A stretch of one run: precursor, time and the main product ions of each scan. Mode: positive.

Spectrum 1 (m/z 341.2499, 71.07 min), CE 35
323.1998	100
247.2396	5
135.0315	4
305.3151	4
147.0590	3
120.9884	3
182.9157	2
161.1513	2
267.1567	2
108.9828	2

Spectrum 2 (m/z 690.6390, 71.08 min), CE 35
672.4899	100
586.1684	57
594.0521	48
309.1862	37
501.9138	35
640.4162	32
465.4348	32
610.2335	31
630.2097	28
673.6298	27
424.2767	24
508.3647	24
498.2274	23
654.4245	22

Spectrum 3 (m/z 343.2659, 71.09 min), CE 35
325.1831	100
307.2258	3
314.3196	2

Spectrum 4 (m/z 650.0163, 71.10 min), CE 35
519.1865	100
437.2612	94
520.2784	72
271.0768	68
631.3936	50
465.3384	37
521.2401	36
453.1920	34
605.3459	33
373.7538	32
614.4295	29
327.3749	28
374.3940	28
575.7665	24

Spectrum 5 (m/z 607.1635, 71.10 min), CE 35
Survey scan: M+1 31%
271.0243	100
475.1371	67
589.5233	4
477.0411	3
403.1051	2

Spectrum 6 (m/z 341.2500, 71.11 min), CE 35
323.2854	100
305.2995	5
121.0596	4
109.0393	3
247.2957	3
217.1865	2
231.2592	2
245.1689	2
161.0203	2

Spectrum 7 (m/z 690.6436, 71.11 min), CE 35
671.8321	100
510.4579	40
447.1335	30
654.7231	27
516.9290	22
607.0583	21
633.3072	18
647.0621	17
610.5497	16
511.5576	15
616.1047	15
538.8914	15
630.4540	15
378.2916	14

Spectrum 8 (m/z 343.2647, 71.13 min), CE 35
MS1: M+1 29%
325.3161	100
307.3017	4

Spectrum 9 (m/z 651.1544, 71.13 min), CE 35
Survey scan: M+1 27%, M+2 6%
272.1017	100
271.0588	99
520.2117	87
519.3774	30
565.8854	10
476.0999	5
434.0721	5
561.4756	4
565.0066	3
566.5145	3
634.2252	3
368.1262	2
403.1920	2

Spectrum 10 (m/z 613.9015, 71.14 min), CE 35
569.4306	100
595.2665	97
581.3503	74
435.8976	54
553.3853	54
460.9139	42
509.3929	41
596.3747	39
585.1150	36
539.1043	36
527.5262	31
367.0663	31
564.1652	30
541.0648	30

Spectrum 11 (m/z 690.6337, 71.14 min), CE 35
672.2484	100
623.9055	70
673.3735	67
633.8113	52
648.8572	42
658.3663	30
630.5109	28
603.1728	25
474.0642	22
470.3414	21
587.2765	21
623.0656	21
517.2839	21
604.4576	20

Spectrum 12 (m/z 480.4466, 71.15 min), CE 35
462.2285	100
463.1609	50
365.1942	22
340.0674	20
394.9945	17
423.3038	17
444.3886	14
436.2671	13
452.3053	12
420.4154	11
253.2249	11
463.9964	10
459.0984	10
434.9685	9

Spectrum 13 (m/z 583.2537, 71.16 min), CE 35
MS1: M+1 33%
402.1530	100
565.2704	27
555.3535	15
403.2582	14
304.2196	13
280.1880	11
566.3400	10
510.2938	8
539.3617	8
521.3500	8
568.4160	8
366.2647	5
356.3477	5
374.1343	5

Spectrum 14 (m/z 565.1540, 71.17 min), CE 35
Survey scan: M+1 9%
271.1587	100
432.9998	37
400.3235	7
403.2520	3
547.2999	2
401.4082	2
546.2836	2

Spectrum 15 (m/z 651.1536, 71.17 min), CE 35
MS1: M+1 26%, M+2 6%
520.2291	100
272.0114	96
271.0809	95
519.0897	30
566.2512	8
434.1434	7
432.8964	6
634.4911	6
404.0246	5
476.2968	5
403.0704	4
608.4585	4
633.3710	3
371.0903	2

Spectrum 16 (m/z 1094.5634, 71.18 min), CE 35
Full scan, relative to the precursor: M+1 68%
932.4325	100
770.3914	61
878.4346	5
914.3854	5
1058.6046	5
896.4547	5
681.2708	3
794.4391	3
649.5134	2
812.4994	2
752.5400	2
1057.7944	2

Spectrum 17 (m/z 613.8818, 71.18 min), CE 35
595.2369	100
582.4492	76
339.2238	66
596.3839	56
569.3672	55
581.5379	53
563.4576	51
541.3333	49
385.3327	43
577.5125	40
481.2241	38
535.5909	36
553.3547	35
466.7631	34

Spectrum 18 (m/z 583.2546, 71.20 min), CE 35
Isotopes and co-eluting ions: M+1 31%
402.2034	100
565.3303	26
304.1562	19
555.2867	17
403.2148	17
539.2809	15
566.2719	9
510.2675	9
280.1580	8
568.3289	8
511.3795	7
521.3831	7
366.1910	7
384.2656	5

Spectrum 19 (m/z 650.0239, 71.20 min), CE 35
520.2685	100
437.2714	86
453.3670	55
374.3522	55
271.0432	45
433.0649	35
425.1678	35
454.2392	28
399.3319	27
633.2911	24
373.0920	24
438.3557	23
631.4550	23
632.1706	20

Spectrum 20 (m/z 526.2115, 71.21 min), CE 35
509.1334	100
508.2245	78
466.3397	62
393.9097	61
507.3867	57
178.8875	54
328.2274	47
494.3911	47
337.1826	44
498.4641	42
467.5564	42
308.0355	39
490.2695	37
481.7902	34

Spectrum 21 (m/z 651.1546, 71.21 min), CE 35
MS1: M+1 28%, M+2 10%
271.0937	100
272.1761	94
520.1695	85
519.0702	29
566.0654	11
434.0810	6
634.3243	5
433.0286	5
598.9501	4
476.2048	4
403.0750	3
404.2786	2
591.2695	2
564.3688	2

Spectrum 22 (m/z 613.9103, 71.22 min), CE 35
595.4282	100
569.3982	39
555.4777	27
581.3378	27
407.3369	26
539.4602	24
285.1517	20
554.5693	19
208.9329	19
409.3026	18
582.2529	17
250.2201	17
590.2196	17
553.7548	16

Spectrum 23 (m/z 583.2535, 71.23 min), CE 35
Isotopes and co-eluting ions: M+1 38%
402.1855	100
565.2827	29
304.1758	16
555.2683	15
403.1656	14
539.2613	13
280.2436	10
568.3165	9
566.3080	8
521.3472	7
510.3198	7
511.3182	7
366.1766	7
342.2523	5

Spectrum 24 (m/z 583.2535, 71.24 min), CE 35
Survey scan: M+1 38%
402.2574	100
403.2805	55
565.3339	22
566.3474	20
304.1263	18
555.3278	13
511.3362	11
539.3723	10
280.1091	10
556.4132	10
540.3811	8
404.2700	8
366.1555	7
568.2718	7

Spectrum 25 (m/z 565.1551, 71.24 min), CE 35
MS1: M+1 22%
271.0186	100
433.0784	49
400.2148	12
403.1615	4
547.3712	3
529.1840	2
546.3930	2
401.3668	2

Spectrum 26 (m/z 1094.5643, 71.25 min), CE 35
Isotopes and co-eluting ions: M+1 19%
932.2933	100
770.4387	61
896.3982	8
878.4921	5
1076.3654	5
649.4071	5
752.4089	5
1058.4438	5
1040.3254	4
914.4288	3
812.5614	3
794.5483	2
681.4877	2

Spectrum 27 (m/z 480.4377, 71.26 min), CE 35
462.5065	100
463.4500	77
436.0638	40
419.8959	29
421.7278	29
433.8994	25
445.1264	23
423.4849	23
365.3329	23
356.3365	22
183.9346	22
345.1808	21
448.3604	20
360.0610	17

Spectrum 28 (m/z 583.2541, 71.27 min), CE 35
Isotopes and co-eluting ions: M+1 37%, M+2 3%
402.2446	100
403.2224	87
566.3300	29
304.1745	17
565.3227	16
556.3185	13
511.3209	12
280.1491	11
540.3474	11
555.3387	11
539.2880	10
404.2396	10
569.3279	8
522.2852	8

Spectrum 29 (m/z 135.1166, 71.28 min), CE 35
106.9789	100
92.9272	28
118.9158	12

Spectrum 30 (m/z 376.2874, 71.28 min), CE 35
358.1898	100
359.0947	53
341.1808	36
222.8671	20
316.3829	18
359.7166	15
307.3384	15
349.1252	13
214.9642	12
348.0796	11
197.0971	11
330.2332	10
192.9014	10
323.3903	9

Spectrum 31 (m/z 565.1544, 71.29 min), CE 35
271.0230	100
433.1407	46
400.3171	12
546.2814	3
528.6211	2
547.0839	2

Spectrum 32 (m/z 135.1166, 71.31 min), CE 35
106.9080	100
92.8903	29
119.0659	9
78.8893	2
57.0005	2

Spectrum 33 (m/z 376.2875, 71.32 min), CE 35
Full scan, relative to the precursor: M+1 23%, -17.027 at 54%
358.4296	100
341.0436	62
359.1751	42
350.1982	34
190.9795	26
223.1825	20
326.9525	20
312.6752	17
347.3871	17
282.9446	16
334.9553	16
246.2789	15
344.3090	15
151.0481	12

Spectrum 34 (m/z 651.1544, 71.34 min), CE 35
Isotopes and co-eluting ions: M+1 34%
271.0739	100
519.1879	59
564.9958	5
433.0647	5
475.1784	3
403.1322	2

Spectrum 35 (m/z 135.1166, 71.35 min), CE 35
106.9587	100
92.9402	29
119.0240	11
78.9203	2

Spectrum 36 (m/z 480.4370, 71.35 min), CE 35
462.2498	100
463.3417	61
423.2106	47
421.1756	45
444.3876	43
436.7849	43
452.2616	28
318.3536	28
445.2181	26
422.4248	23
232.2747	19
471.8187	19
439.3219	17
448.4164	16

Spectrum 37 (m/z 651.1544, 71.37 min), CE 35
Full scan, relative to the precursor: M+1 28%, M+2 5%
271.0407	100
519.1127	60
565.1472	5
433.0695	5
475.1552	3

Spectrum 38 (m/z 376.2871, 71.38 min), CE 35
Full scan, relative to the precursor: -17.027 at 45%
358.2177	100
359.0994	58
341.2734	43
340.3095	25
307.7586	22
316.3167	19
299.2296	18
129.0400	16
344.9304	15
317.3224	13
319.1771	11
273.3147	10
313.7914	9
247.1848	7

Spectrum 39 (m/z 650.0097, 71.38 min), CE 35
437.3146	100
520.3351	66
632.1968	55
631.2686	49
465.2246	49
425.3474	40
453.4144	34
438.1828	33
271.2260	29
519.4384	27
605.3806	25
272.1570	22
617.3946	21
417.3824	21

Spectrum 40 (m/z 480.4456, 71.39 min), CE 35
462.6640	100
423.2271	78
466.2216	58
421.4224	32
390.0161	27
444.3168	22
434.2879	22
219.2351	20
373.0998	18
295.0879	18
392.1276	16
471.3748	15
403.4439	14
436.4657	14

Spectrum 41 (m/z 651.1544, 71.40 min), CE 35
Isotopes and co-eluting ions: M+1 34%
271.0468	100
519.1409	60
433.1078	5
565.1642	4
475.2364	3
403.1218	3

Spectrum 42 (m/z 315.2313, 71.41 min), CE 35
283.2858	100
297.1630	40
265.2414	40
255.2495	13
173.0994	7
269.2355	6
225.1869	6
209.1245	5
300.1992	5
203.1523	4
171.0794	4
231.1077	4
223.0521	4
189.1186	4

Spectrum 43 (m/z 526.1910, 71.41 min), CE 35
508.3904	100
472.6525	74
496.1647	66
511.3088	57
468.2846	48
465.3805	43
490.1871	42
366.4208	28
368.2163	27
467.5125	27
379.2328	26
394.1543	26
329.8499	25
352.2228	25

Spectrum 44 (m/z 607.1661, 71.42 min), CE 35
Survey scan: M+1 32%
271.1218	100
475.1064	60
588.5395	4
589.4063	3
561.1048	3
547.4296	2
402.9980	2
571.4953	2

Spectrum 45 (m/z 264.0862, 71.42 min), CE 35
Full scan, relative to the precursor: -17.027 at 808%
246.1103	100
217.9861	71
235.9758	31
205.1066	24
221.1305	24
207.1749	21
122.9803	18
247.1053	15
244.2973	12
245.1085	10
248.1937	9
218.9825	9
148.9542	8
241.0406	8

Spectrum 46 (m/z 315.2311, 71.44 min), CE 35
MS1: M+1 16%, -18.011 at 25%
283.2229	100
297.1353	47
265.2356	33
255.1836	12
225.1279	9
173.0906	8
269.1661	7
300.0618	6
171.1822	6
203.2062	5
209.1494	4
223.0562	4
237.0856	3
279.1156	3

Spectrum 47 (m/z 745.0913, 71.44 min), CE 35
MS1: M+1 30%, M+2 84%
703.9790	100
721.7999	14
720.8165	8
726.5521	5
571.8380	5
617.6326	5
722.8978	4
421.4661	3
485.1711	3
673.9764	3
600.0435	3
357.0060	2
572.6299	2

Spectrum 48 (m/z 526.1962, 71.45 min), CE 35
507.9752	100
480.0414	35
466.3836	31
508.9146	29
305.1845	23
434.5170	17
207.0377	16
468.2647	14
367.4123	14
292.3192	13
392.1647	12
296.9703	11
465.2554	11
497.7207	10

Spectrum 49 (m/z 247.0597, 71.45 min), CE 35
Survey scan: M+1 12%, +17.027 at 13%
233.0178	100
232.0973	47
217.9947	2

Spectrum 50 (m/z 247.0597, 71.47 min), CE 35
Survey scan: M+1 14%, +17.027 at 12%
233.0348	100
231.9831	40
218.0950	3

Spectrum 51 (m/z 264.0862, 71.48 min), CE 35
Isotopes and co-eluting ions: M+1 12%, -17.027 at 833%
246.1167	100
218.0544	61
235.9422	56
207.1343	43
205.0771	43
203.9494	35
247.2193	35
222.1716	32
123.1564	30
208.1807	29
206.1653	28
249.1764	20
254.2924	14
186.0912	11

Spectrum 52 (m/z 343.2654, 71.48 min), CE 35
325.1818	100
307.2630	5

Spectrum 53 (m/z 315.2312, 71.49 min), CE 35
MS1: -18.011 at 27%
283.1820	100
297.1910	55
265.1792	39
255.1326	14
173.1255	9
269.1755	8
225.1293	6
241.2068	5
203.1756	5
299.0867	4
147.1213	4
223.1485	4
287.2432	4
209.1739	3

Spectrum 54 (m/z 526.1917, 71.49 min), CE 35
508.5529	100
507.2174	94
394.8496	77
465.4736	60
509.3273	50
450.2548	46
312.1960	44
440.1485	31
494.4160	31
477.1960	30
451.4005	28
461.9446	26
409.1996	25
489.8257	25

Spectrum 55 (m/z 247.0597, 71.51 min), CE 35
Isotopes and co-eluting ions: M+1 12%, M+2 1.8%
233.0201	100
231.9987	39
218.0516	2

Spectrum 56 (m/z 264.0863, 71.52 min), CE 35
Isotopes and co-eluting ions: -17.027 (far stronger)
246.0450	100
217.7516	54
205.0894	35
204.1217	33
249.0308	24
247.1960	21
221.1862	20
219.1201	17
236.1086	16
162.8060	15
222.1384	13
189.1507	13
234.1503	11
206.1182	11

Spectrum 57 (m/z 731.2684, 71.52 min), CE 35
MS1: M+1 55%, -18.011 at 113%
713.5287	100
599.2816	77
581.1107	65
687.2237	48
569.4454	41
483.3510	40
684.9246	38
583.4727	34
568.1895	33
519.1657	33
325.2078	33
664.3835	32
477.3176	31
657.3550	30

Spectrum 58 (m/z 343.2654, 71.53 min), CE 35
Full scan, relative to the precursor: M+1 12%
325.2142	100
307.2415	4

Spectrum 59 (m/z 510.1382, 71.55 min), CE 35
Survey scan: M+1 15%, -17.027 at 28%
491.7432	100
421.2556	92
492.4692	80
473.8587	48
340.1556	39
339.1927	28
391.9424	28
432.4111	27
378.3926	27
333.1802	25
442.4558	25
502.1072	24
366.2947	23
418.3952	22

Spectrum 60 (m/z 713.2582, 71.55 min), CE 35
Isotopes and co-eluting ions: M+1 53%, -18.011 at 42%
341.1216	100
695.4708	91
600.4713	91
519.1876	67
677.1684	60
682.9962	60
551.3301	53
323.2946	52
589.1748	45
583.4681	45
320.9896	41
337.0794	40
608.1301	39
549.1174	39

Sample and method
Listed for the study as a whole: Petroselinum crispum, blank sample
Mass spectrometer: LTQ-FT (Thermo Fisher Scientific)
This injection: tissue: shoot; cultivar: Paramount; treatment: greenhouse grown; organism: Petroselinum crispum
Dataset: LC-MS analysis of parsley
Accession: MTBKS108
